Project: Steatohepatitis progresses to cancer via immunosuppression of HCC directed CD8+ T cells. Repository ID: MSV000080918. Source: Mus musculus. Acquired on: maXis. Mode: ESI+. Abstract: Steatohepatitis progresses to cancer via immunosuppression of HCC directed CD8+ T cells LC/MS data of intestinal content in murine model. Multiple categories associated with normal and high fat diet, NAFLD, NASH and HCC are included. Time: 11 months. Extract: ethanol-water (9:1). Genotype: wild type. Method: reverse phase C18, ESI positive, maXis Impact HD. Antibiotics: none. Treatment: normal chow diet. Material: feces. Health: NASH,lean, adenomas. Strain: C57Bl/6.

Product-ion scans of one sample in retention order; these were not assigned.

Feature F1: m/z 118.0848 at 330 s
> 104.0252, 15
> 118.0852, 100

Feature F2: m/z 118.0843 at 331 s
> 97.0194, 16
> 106.5190, 14
> 118.0834, 100

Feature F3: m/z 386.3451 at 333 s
> 81.0682, 4
> 121.0987, 6
> 135.1154, 4
> 149.0973, 5
> 151.1485, 6
> 152.0861, 4
> 173.1286, 5
> 175.0991, 5
> 212.1609, 5
> 313.1424, 5
> 332.2941, 13
> 339.1261, 4
> 350.3027, 67
> 351.3081, 13
> 353.2529, 6
> 367.2919, 11
> 367.3304, 100
> 368.2730, 5
> 368.3340, 27
> 369.2075, 6
> 371.2524, 6
> 386.3401, 25

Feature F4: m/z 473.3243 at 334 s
> 119.0826, 16
> 133.0968, 32
> 149.0950, 22
> 159.1131, 36
> 163.1452, 17
> 173.1305, 20
> 187.1472, 31
> 189.1604, 25
> 191.1407, 29
> 201.1598, 30
> 219.1585, 17
> 393.3106, 22
> 409.3049, 23
> 419.3132, 16
> 425.3029, 29
> 427.3190, 26
> 437.2973, 34
> 455.3145, 19
> 456.3132, 18
> 457.3231, 18
> 471.2980, 16
> 473.3261, 100

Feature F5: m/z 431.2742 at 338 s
> 127.0347, 2
> 145.1037, 3
> 160.0880, 3
> 213.1662, 3
> 241.0543, 2
> 250.1404, 2
> 275.1415, 2
> 275.2163, 2
> 312.1137, 3
> 341.1343, 2
> 344.2221, 3
> 355.2572, 2
> 356.1185, 2
> 378.6571, 3
> 393.2726, 2
> 394.2133, 2
> 399.1595, 3
> 413.3299, 2
> 428.6979, 2
> 429.2587, 10
> 429.3683, 3
> 431.2772, 100

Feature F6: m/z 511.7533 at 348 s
> 135.1194, 5
> 161.1309, 4
> 170.9909, 5
> 189.1607, 6
> 217.1880, 5
> 219.0111, 5
> 237.0233, 5
> 261.0287, 13
> 279.0366, 11
> 295.2400, 6
> 298.1711, 5
> 412.3557, 5
> 481.0831, 14
> 491.2463, 9
> 491.7428, 16
> 492.2364, 5
> 499.2954, 5
> 500.2454, 100
> 500.7484, 30
> 501.2545, 13
> 502.7423, 5
> 509.3425, 4

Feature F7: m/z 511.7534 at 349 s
> 131.9918, 9
> 135.1135, 18
> 145.1014, 13
> 170.1057, 10
> 170.9939, 15
> 173.0212, 10
> 213.1108, 13
> 215.0259, 10
> 229.9258, 10
> 239.1822, 12
> 347.0651, 14
> 387.1934, 10
> 425.1025, 14
> 455.1348, 10
> 465.2505, 19
> 473.2874, 13
> 481.1191, 10
> 482.8320, 10
> 493.2698, 9
> 500.2432, 100
> 500.7408, 61
> 511.7523, 9

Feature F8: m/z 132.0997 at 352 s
> 86.0955, 100
> 87.0997, 18
> 88.0118, 5
> 100.9362, 8
> 113.9586, 6
> 129.0706, 9
> 132.1008, 53

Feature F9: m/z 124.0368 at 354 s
> 83.0576, 5
> 124.0368, 100

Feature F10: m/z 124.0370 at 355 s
> 79.0550, 4
> 124.0382, 100

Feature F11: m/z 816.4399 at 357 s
> 127.0372, 12
> 137.8791, 10
> 208.1533, 9
> 217.0296, 30
> 221.1275, 9
> 269.0624, 40
> 279.0442, 9
> 281.0563, 11
> 293.0202, 9
> 299.0724, 32
> 343.0657, 28
> 361.0707, 100
> 362.0791, 11
> 377.0335, 9
> 389.7168, 9
> 427.2091, 16
> 458.3850, 11
> 471.2631, 9
> 617.1390, 9
> 766.2370, 13
> 812.4838, 10
> 816.4468, 29

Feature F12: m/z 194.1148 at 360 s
> 95.0825, 6
> 107.0381, 8
> 111.0610, 6
> 120.0599, 10
> 128.9861, 8
> 135.0444, 32
> 143.0906, 9
> 151.0878, 10
> 154.0815, 9
> 170.0611, 7
> 170.9733, 10
> 182.1106, 20
> 194.1152, 100

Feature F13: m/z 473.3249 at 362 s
> 135.1133, 25
> 147.1141, 13
> 149.0922, 15
> 149.1332, 12
> 174.1254, 12
> 175.1458, 12
> 187.1453, 12
> 201.1604, 32
> 219.1725, 14
> 220.1729, 12
> 245.1508, 13
> 247.1681, 16
> 379.2838, 14
> 409.3105, 13
> 427.3151, 42
> 438.3008, 15
> 447.2409, 14
> 453.3387, 17
> 457.3617, 17
> 462.2232, 15
> 471.3133, 24
> 473.3275, 100

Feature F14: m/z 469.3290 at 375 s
> 95.0863, 55
> 109.0991, 39
> 119.0820, 34
> 147.1169, 60
> 149.1306, 92
> 161.1317, 68
> 173.1308, 100
> 175.1449, 57
> 183.1135, 36
> 185.1312, 50
> 187.1449, 74
> 201.1634, 39
> 203.1757, 58
> 204.1011, 43
> 204.1833, 37
> 207.1747, 43
> 261.1484, 37
> 275.1548, 44
> 315.2015, 36
> 439.3169, 54
> 451.3109, 44
> 452.3235, 53

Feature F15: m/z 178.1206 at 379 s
> 97.9917, 10
> 112.0279, 12
> 114.9370, 10
> 119.0504, 52
> 131.0014, 30
> 132.9971, 14
> 136.9172, 8
> 149.0119, 7
> 173.0058, 10
> 178.1228, 100

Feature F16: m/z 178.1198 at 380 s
> 91.0521, 14
> 100.9899, 6
> 119.0475, 12
> 121.0878, 8
> 128.9520, 6
> 132.0086, 11
> 144.0315, 7
> 149.0065, 5
> 149.0557, 12
> 163.0441, 9
> 178.1211, 100

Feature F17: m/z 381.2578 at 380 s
> 85.0281, 12
> 134.0923, 11
> 160.1212, 12
> 161.0200, 11
> 163.1410, 11
> 166.9894, 10
> 209.1214, 16
> 242.2451, 14
> 257.1890, 13
> 271.8910, 13
> 309.1784, 15
> 337.2065, 17
> 342.0908, 11
> 345.2570, 11
> 348.2003, 14
> 357.1927, 13
> 359.9265, 15
> 363.3014, 20
> 365.3193, 13
> 367.7003, 13
> 379.2612, 33
> 381.2586, 100

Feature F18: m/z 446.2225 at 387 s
> 119.0855, 8
> 120.9656, 12
> 133.1010, 12
> 147.1170, 13
> 155.1032, 15
> 164.0142, 9
> 187.0498, 8
> 189.1681, 9
> 201.0108, 10
> 211.0838, 10
> 214.0954, 12
> 216.1019, 11
> 227.0529, 10
> 243.0154, 9
> 285.2433, 23
> 293.2495, 10
> 353.2128, 13
> 359.2057, 12
> 411.2904, 9
> 425.2362, 9
> 443.3340, 15
> 446.2249, 100

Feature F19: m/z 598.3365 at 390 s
> 86.0553, 4
> 116.0484, 5
> 162.0533, 60
> 163.0556, 9
> 171.1160, 6
> 190.0471, 18
> 208.0576, 100
> 209.0598, 9
> 335.2638, 5
> 355.2602, 41
> 356.2608, 14
> 474.0974, 4
> 511.2944, 4
> 529.3176, 7
> 557.3199, 5
> 564.2620, 5
> 575.3276, 7
> 576.3330, 5
> 577.3239, 5
> 581.3456, 4
> 596.2103, 4
> 596.7512, 4

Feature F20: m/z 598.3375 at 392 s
> 145.1068, 9
> 162.0528, 26
> 190.0491, 28
> 192.0655, 15
> 208.0579, 100
> 209.0604, 13
> 243.0729, 8
> 259.1667, 7
> 300.1707, 8
> 335.2534, 11
> 355.1870, 10
> 355.2592, 27
> 358.2218, 8
> 493.3033, 13
> 512.3122, 12
> 530.3264, 9
> 531.3146, 10
> 547.3390, 16
> 562.3213, 12
> 575.3241, 33
> 576.3371, 13
> 577.3276, 8

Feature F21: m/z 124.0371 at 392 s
> 78.0298, 3
> 124.0380, 100

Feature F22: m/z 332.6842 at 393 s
> 101.9310, 22
> 130.0460, 16
> 133.0916, 15
> 169.0582, 17
> 175.1069, 18
> 175.1436, 24
> 185.0825, 16
> 215.1760, 19
> 218.1568, 18
> 227.1550, 28
> 240.1425, 53
> 249.1491, 39
> 258.1537, 19
> 261.2978, 16
> 262.1382, 95
> 263.1385, 22
> 271.1411, 100
> 279.1360, 20
> 280.1470, 25
> 289.1332, 16
> 295.1250, 30
> 321.1861, 15

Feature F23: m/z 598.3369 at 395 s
> 120.0798, 4
> 146.0645, 5
> 162.0528, 72
> 163.0599, 4
> 188.1444, 3
> 190.0459, 21
> 197.1311, 4
> 208.0563, 100
> 209.0632, 7
> 223.0466, 4
> 329.2616, 4
> 355.2270, 4
> 355.2601, 39
> 488.1528, 4
> 493.2948, 4
> 575.3209, 10
> 576.3298, 6
> 581.3019, 4
> 593.3131, 4
> 595.3790, 5
> 596.3314, 4
> 598.3325, 7

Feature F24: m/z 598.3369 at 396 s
> 155.1018, 12
> 161.9784, 10
> 162.0514, 43
> 177.1687, 10
> 190.0488, 28
> 192.9604, 12
> 208.0568, 100
> 228.2186, 10
> 313.0430, 10
> 318.3000, 10
> 343.0964, 10
> 355.2569, 54
> 385.1812, 11
> 420.0484, 11
> 526.3356, 13
> 573.3339, 10
> 575.2955, 12
> 575.3293, 19
> 576.3236, 10
> 580.3301, 10
> 582.3478, 11
> 595.3597, 10

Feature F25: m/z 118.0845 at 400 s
> 76.9323, 13
> 98.0186, 10
> 105.0285, 10
> 118.0850, 100

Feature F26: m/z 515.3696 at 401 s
> 95.0838, 6
> 109.1007, 4
> 124.9984, 5
> 133.0954, 5
> 135.1145, 4
> 147.1135, 6
> 161.1255, 3
> 177.1595, 3
> 184.0703, 100
> 187.1092, 4
> 187.1460, 6
> 207.1734, 4
> 217.1534, 3
> 419.3271, 4
> 437.3449, 5
> 438.3372, 4
> 455.3564, 3
> 497.3614, 10
> 498.3629, 5
> 512.3331, 3
> 513.3185, 3
> 515.3676, 10

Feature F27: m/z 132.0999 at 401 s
> 86.0941, 100
> 87.1011, 10
> 90.9463, 11
> 108.9037, 14
> 113.9624, 8
> 132.0986, 100

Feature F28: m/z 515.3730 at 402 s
> 86.0938, 6
> 123.1125, 5
> 124.0366, 24
> 125.0385, 6
> 133.8641, 6
> 184.0707, 100
> 185.1275, 9
> 189.1564, 10
> 193.1541, 7
> 243.2137, 6
> 296.2037, 6
> 362.8961, 5
> 465.5224, 7
> 479.3460, 7
> 497.3583, 6
> 512.2170, 7
> 512.3382, 8
> 513.2503, 6
> 513.3237, 19
> 513.3658, 8
> 513.8616, 6
> 515.3672, 6

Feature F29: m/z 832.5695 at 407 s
> 243.2311, 2
> 299.2557, 100
> 300.2588, 22
> 357.2729, 2
> 437.1894, 13
> 438.1960, 4
> 440.2753, 62
> 441.2804, 13

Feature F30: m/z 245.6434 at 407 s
> 93.0708, 30
> 121.0945, 53
> 123.1082, 30
> 167.0399, 31
> 173.0175, 35
> 177.0804, 66
> 178.0839, 61
> 184.0331, 34
> 185.1321, 31
> 189.1613, 27
> 203.0565, 73
> 215.1085, 49
> 217.0784, 31
> 221.0694, 32
> 224.9473, 35
> 225.1405, 88
> 231.0983, 32
> 233.1228, 44
> 234.1363, 100
> 235.1164, 49
> 238.2037, 42
> 242.1362, 36

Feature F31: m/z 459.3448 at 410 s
> 95.0871, 21
> 98.9853, 20
> 135.0764, 22
> 149.0944, 26
> 149.1285, 24
> 175.1475, 21
> 177.1601, 31
> 184.0698, 23
> 187.1481, 49
> 189.1615, 29
> 201.1615, 58
> 233.1513, 49
> 275.1548, 21
> 285.2393, 40
> 299.2472, 21
> 413.0280, 24
> 413.3535, 26
> 423.3185, 48
> 439.3550, 31
> 441.3410, 100
> 457.3410, 43
> 459.3500, 53

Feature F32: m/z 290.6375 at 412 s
> 93.0732, 56
> 98.9707, 38
> 104.1062, 79
> 105.1090, 42
> 112.9927, 100
> 116.0040, 41
> 119.0836, 37
> 130.9992, 37
> 149.0295, 37
> 150.0320, 48
> 162.9437, 73
> 172.9460, 37
> 181.9434, 45
> 184.0712, 68
> 198.9570, 45
> 213.0495, 42
> 240.0324, 39
> 240.0984, 65
> 252.0943, 52
> 268.0496, 44
> 273.0230, 49
> 275.9259, 39

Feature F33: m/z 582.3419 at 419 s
> 123.1141, 6
> 146.0575, 48
> 147.0602, 11
> 149.1294, 8
> 155.0090, 9
> 174.0520, 36
> 192.0633, 100
> 193.0653, 23
> 195.1775, 6
> 215.0855, 8
> 227.1757, 7
> 317.0668, 10
> 337.2416, 7
> 355.2605, 59
> 356.2682, 10
> 369.1823, 7
> 562.3215, 8
> 563.3192, 7
> 564.3435, 8
> 579.3138, 9
> 579.3855, 7
> 582.3420, 15

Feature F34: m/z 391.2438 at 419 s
> 121.0620, 4
> 126.0592, 4
> 151.1053, 4
> 156.0761, 5
> 161.1319, 5
> 173.9971, 6
> 175.1094, 4
> 178.1601, 7
> 245.2159, 4
> 247.1790, 4
> 287.1145, 7
> 318.9478, 4
> 320.2638, 5
> 324.2788, 4
> 326.0845, 6
> 327.3136, 5
> 348.1483, 5
> 353.1423, 6
> 364.3353, 5
> 366.0214, 5
> 389.3210, 5
> 391.2410, 100

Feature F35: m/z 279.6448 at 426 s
> 86.0968, 21
> 104.1071, 25
> 112.9902, 15
> 118.9183, 20
> 124.9971, 49
> 136.9292, 10
> 143.0199, 8
> 150.0323, 8
> 162.9462, 16
> 166.0145, 8
> 166.0599, 20
> 181.0223, 15
> 184.0696, 94
> 185.0765, 20
> 198.9719, 21
> 199.0632, 12
> 216.9741, 10
> 240.0957, 100
> 241.0976, 10
> 257.1019, 9
> 263.9913, 9
> 271.1462, 10

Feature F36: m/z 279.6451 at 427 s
> 86.0955, 13
> 104.1044, 16
> 112.9901, 10
> 124.9975, 31
> 130.9996, 8
> 135.9229, 14
> 136.9304, 6
> 145.0903, 6
> 154.9365, 7
> 166.0605, 18
> 167.0427, 10
> 172.9518, 6
> 180.9475, 7
> 181.0232, 7
> 184.0724, 71
> 198.9657, 9
> 240.0971, 100
> 241.0975, 8
> 246.9866, 7
> 264.2762, 6
> 270.1485, 6
> 271.1414, 11

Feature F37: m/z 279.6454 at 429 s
> 81.0325, 17
> 86.0969, 48
> 91.0527, 17
> 95.0835, 15
> 118.9171, 21
> 121.0203, 25
> 124.9993, 58
> 130.9994, 25
> 136.9298, 28
> 154.9401, 32
> 164.9743, 21
> 166.0621, 20
> 167.0445, 36
> 184.0703, 43
> 189.0421, 16
> 194.9820, 13
> 196.0608, 15
> 203.0787, 17
> 216.9769, 14
> 240.0945, 100
> 250.1040, 16
> 266.0927, 18

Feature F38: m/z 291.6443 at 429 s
> 83.0866, 18
> 104.1060, 27
> 112.9866, 16
> 118.9189, 18
> 124.9979, 39
> 132.0069, 14
> 136.9282, 34
> 139.0311, 14
> 166.0560, 12
> 184.0718, 49
> 185.0724, 13
> 203.0658, 13
> 215.0514, 14
> 226.0121, 12
> 235.0878, 14
> 240.0356, 26
> 240.0952, 100
> 240.1358, 14
> 245.0365, 12
> 262.0794, 17
> 271.8954, 13
> 275.1974, 18

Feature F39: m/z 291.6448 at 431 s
> 81.0696, 31
> 118.9190, 39
> 131.0009, 16
> 133.0973, 18
> 135.1136, 22
> 136.9295, 51
> 154.0232, 18
> 163.0043, 22
> 166.0572, 33
> 175.1617, 24
> 177.1692, 24
> 180.9477, 18
> 184.0703, 71
> 228.9612, 24
> 240.0974, 100
> 241.1027, 27
> 263.0938, 24
> 273.0367, 20
> 279.1253, 25
> 281.1227, 17
> 287.0987, 17
> 289.0186, 25

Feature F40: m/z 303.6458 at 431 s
> 86.0969, 20
> 104.1050, 54
> 112.9728, 20
> 112.9966, 25
> 162.9468, 25
> 174.7979, 24
> 180.9574, 34
> 181.0240, 19
> 184.0693, 100
> 212.9978, 27
> 216.9709, 19
> 231.9594, 19
> 240.0997, 67
> 246.0172, 20
> 249.0796, 26
> 255.0819, 25
> 255.2883, 23
> 256.0122, 20
> 266.2811, 37
> 284.2906, 99
> 285.2850, 25
> 301.7144, 21

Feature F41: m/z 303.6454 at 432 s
> 93.0733, 35
> 107.0868, 32
> 138.9026, 31
> 139.0142, 29
> 164.9942, 36
> 166.0620, 40
> 178.1133, 43
> 184.0730, 81
> 211.2042, 57
> 212.2348, 100
> 216.9324, 35
> 238.1488, 33
> 240.1034, 36
> 263.1558, 29
> 266.2868, 40
> 281.1423, 31
> 282.1314, 35
> 284.2952, 77
> 285.2440, 49
> 285.2964, 37
> 287.2526, 37
> 300.1726, 37

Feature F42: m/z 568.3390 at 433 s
> 86.0935, 4
> 184.0708, 100
> 185.0731, 10
> 227.0839, 2
> 229.1811, 2
> 230.0742, 2
> 433.3021, 3
> 455.1785, 3
> 473.1949, 12
> 521.2175, 2
> 566.3184, 3
> 568.3408, 52

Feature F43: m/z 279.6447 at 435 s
> 81.0697, 31
> 86.0934, 27
> 104.1076, 44
> 112.9883, 72
> 118.9169, 36
> 124.9979, 31
> 136.9306, 40
> 149.0160, 22
> 158.0363, 37
> 159.0449, 20
> 162.9407, 79
> 166.0585, 20
> 167.0410, 27
> 180.9548, 28
> 184.0720, 100
> 192.9544, 21
> 198.9678, 34
> 210.9677, 35
> 216.9757, 41
> 240.0956, 31
> 244.0227, 21
> 249.1084, 39

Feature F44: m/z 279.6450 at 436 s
> 79.0553, 13
> 104.1070, 26
> 109.0991, 15
> 112.9919, 22
> 118.9180, 45
> 124.9811, 15
> 124.9962, 25
> 131.0004, 20
> 136.9277, 18
> 162.9429, 42
> 163.0148, 13
> 167.0374, 13
> 168.0429, 16
> 180.9581, 14
> 184.0720, 100
> 192.9558, 17
> 203.1795, 20
> 210.9634, 17
> 224.0934, 17
> 240.1034, 35
> 249.1173, 15
> 271.1383, 15

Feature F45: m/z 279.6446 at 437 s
> 86.0981, 16
> 104.1072, 54
> 109.0978, 14
> 112.9900, 38
> 118.9145, 14
> 131.0007, 16
> 136.9235, 19
> 149.0106, 19
> 154.9427, 30
> 159.0098, 16
> 162.9452, 41
> 167.0499, 31
> 167.9448, 14
> 172.9484, 22
> 184.0735, 100
> 192.9550, 24
> 208.0062, 15
> 208.9573, 14
> 210.9622, 16
> 216.9827, 14
> 240.0979, 40
> 249.1144, 29

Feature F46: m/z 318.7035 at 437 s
> 83.0829, 10
> 109.0986, 8
> 135.1147, 8
> 156.0808, 8
> 159.1140, 17
> 234.1352, 8
> 257.1647, 7
> 266.1645, 10
> 282.1420, 10
> 283.1508, 9
> 288.8925, 7
> 294.1524, 7
> 295.6893, 13
> 298.1878, 13
> 299.1850, 8
> 306.1678, 14
> 307.1971, 100
> 307.6670, 8
> 307.6998, 27
> 308.0620, 8
> 308.2062, 14
> 316.2034, 11

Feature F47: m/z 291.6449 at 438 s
> 81.0619, 56
> 104.1021, 62
> 112.9912, 55
> 135.9236, 42
> 136.9307, 51
> 137.0544, 42
> 145.0989, 64
> 159.0475, 45
> 164.9455, 42
> 167.0378, 87
> 180.9545, 78
> 184.0759, 51
> 219.2098, 45
> 220.9060, 47
> 240.0975, 100
> 242.9250, 45
> 245.1659, 56
> 253.0941, 49
> 262.1043, 49
> 263.0885, 47
> 264.1297, 87
> 283.1477, 47

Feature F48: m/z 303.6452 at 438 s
> 97.1037, 45
> 104.1057, 40
> 118.9188, 36
> 127.0345, 37
> 159.9677, 34
> 166.0644, 44
> 180.9522, 34
> 184.0698, 100
> 185.0091, 48
> 192.9559, 41
> 193.1154, 34
> 195.9909, 41
> 209.0183, 51
> 210.9710, 79
> 211.1993, 41
> 212.2414, 34
> 216.9739, 40
> 228.9775, 36
> 242.1019, 49
> 285.9275, 44
> 294.2372, 34
> 295.1414, 37

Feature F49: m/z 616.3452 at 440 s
> 135.1064, 4
> 140.0671, 5
> 144.0102, 4
> 170.0784, 4
> 184.0367, 9
> 185.1539, 5
> 188.0881, 5
> 207.0033, 6
> 229.1303, 5
> 243.0074, 5
> 247.1640, 4
> 286.0650, 45
> 313.2698, 9
> 378.1988, 5
> 391.0911, 4
> 547.7758, 4
> 574.3432, 4
> 597.2973, 5
> 598.3346, 6
> 599.1953, 4
> 605.2559, 4
> 616.3461, 100

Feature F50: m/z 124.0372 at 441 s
> 78.0325, 8
> 113.9614, 6
> 124.0377, 100

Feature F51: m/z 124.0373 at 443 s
> 79.0548, 5
> 80.0495, 7
> 113.9670, 4
> 124.0371, 100

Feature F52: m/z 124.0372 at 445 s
> 83.0597, 5
> 113.9624, 6
> 114.0178, 8
> 115.9632, 6
> 122.0344, 8
> 124.0383, 100

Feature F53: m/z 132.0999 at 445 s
> 86.0956, 61
> 108.9097, 7
> 120.1559, 6
> 132.1010, 100

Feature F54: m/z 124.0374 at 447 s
> 106.0277, 3
> 106.0641, 5
> 124.0381, 100

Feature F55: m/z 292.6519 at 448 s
> 86.0960, 58
> 87.0987, 44
> 118.9202, 51
> 124.9969, 98
> 140.9260, 51
> 151.0410, 47
> 158.0331, 49
> 169.9120, 80
> 172.9592, 100
> 181.0228, 42
> 188.9218, 44
> 224.1026, 71
> 228.9722, 90
> 231.0904, 58
> 240.0973, 76
> 254.1108, 51
> 256.0182, 51
> 258.0373, 73
> 267.9983, 49
> 269.8675, 44
> 272.1211, 93
> 284.1497, 46

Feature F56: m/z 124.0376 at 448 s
> 81.0164, 10
> 83.0558, 7
> 84.9529, 4
> 88.0217, 6
> 100.9419, 5
> 115.9626, 9
> 124.0375, 100

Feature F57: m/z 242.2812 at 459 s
> 85.1008, 9
> 110.1049, 9
> 125.0898, 10
> 161.9833, 5
> 177.9568, 7
> 193.9056, 10
> 200.9680, 7
> 210.1254, 12
> 211.9305, 7
> 230.7882, 9
> 242.2801, 100

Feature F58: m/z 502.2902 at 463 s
> 88.0214, 5
> 120.9425, 5
> 184.0753, 5
> 194.9963, 7
> 203.1135, 5
> 210.9662, 7
> 337.2797, 6
> 339.2831, 8
> 343.2361, 5
> 363.2864, 12
> 418.6554, 7
> 441.2292, 9
> 442.2416, 7
> 459.2466, 70
> 460.2502, 7
> 475.2122, 9
> 492.2189, 5
> 499.3297, 10
> 499.3778, 15
> 500.3373, 10
> 500.4167, 6
> 502.2912, 100

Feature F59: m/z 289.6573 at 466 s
> 107.0827, 12
> 124.9984, 15
> 154.9361, 18
> 176.9255, 13
> 185.0448, 11
> 186.9267, 12
> 210.9555, 14
> 215.9543, 12
> 224.9335, 11
> 233.0755, 13
> 233.1157, 21
> 240.0991, 100
> 240.1312, 14
> 248.0873, 13
> 250.1290, 14
> 253.0892, 14
> 255.9993, 29
> 258.0013, 14
> 270.9585, 16
> 276.0014, 20
> 281.1304, 16
> 282.0607, 11

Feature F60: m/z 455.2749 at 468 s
> 80.9735, 5
> 95.0837, 5
> 98.9831, 33
> 107.0839, 6
> 110.0695, 6
> 155.0079, 100
> 157.0136, 6
> 159.1141, 8
> 173.0173, 30
> 187.1463, 6
> 208.2032, 5
> 223.0712, 7
> 229.0173, 9
> 229.0443, 67
> 259.1779, 5
> 283.2596, 6
> 342.7257, 5
> 381.2423, 11
> 382.2377, 5
> 423.3259, 6
> 453.2880, 7
> 455.2802, 58

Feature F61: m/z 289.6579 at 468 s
> 90.9861, 14
> 104.1044, 30
> 121.1006, 15
> 131.9705, 17
> 166.0934, 15
> 167.0422, 21
> 184.0711, 22
> 197.1886, 19
> 199.1536, 19
> 201.8987, 22
> 233.9296, 17
> 240.0970, 100
> 253.9951, 18
> 256.0002, 30
> 256.1138, 22
> 265.2475, 25
> 269.1588, 18
> 270.7211, 17
> 270.9624, 19
> 273.0047, 15
> 284.0230, 22
> 288.1480, 16

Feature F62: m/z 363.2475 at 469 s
> 116.9842, 6
> 123.0789, 5
> 123.1176, 6
> 128.0769, 7
> 197.1249, 8
> 202.8978, 6
> 237.1402, 8
> 253.7954, 8
> 260.0715, 5
> 262.9938, 5
> 285.0379, 10
> 298.8422, 6
> 305.2561, 5
> 317.2262, 7
> 333.3223, 6
> 339.2274, 6
> 343.1469, 6
> 343.6527, 7
> 357.2096, 6
> 361.1884, 9
> 361.2338, 7
> 363.2464, 100

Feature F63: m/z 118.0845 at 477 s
> 94.9406, 6
> 118.0838, 100
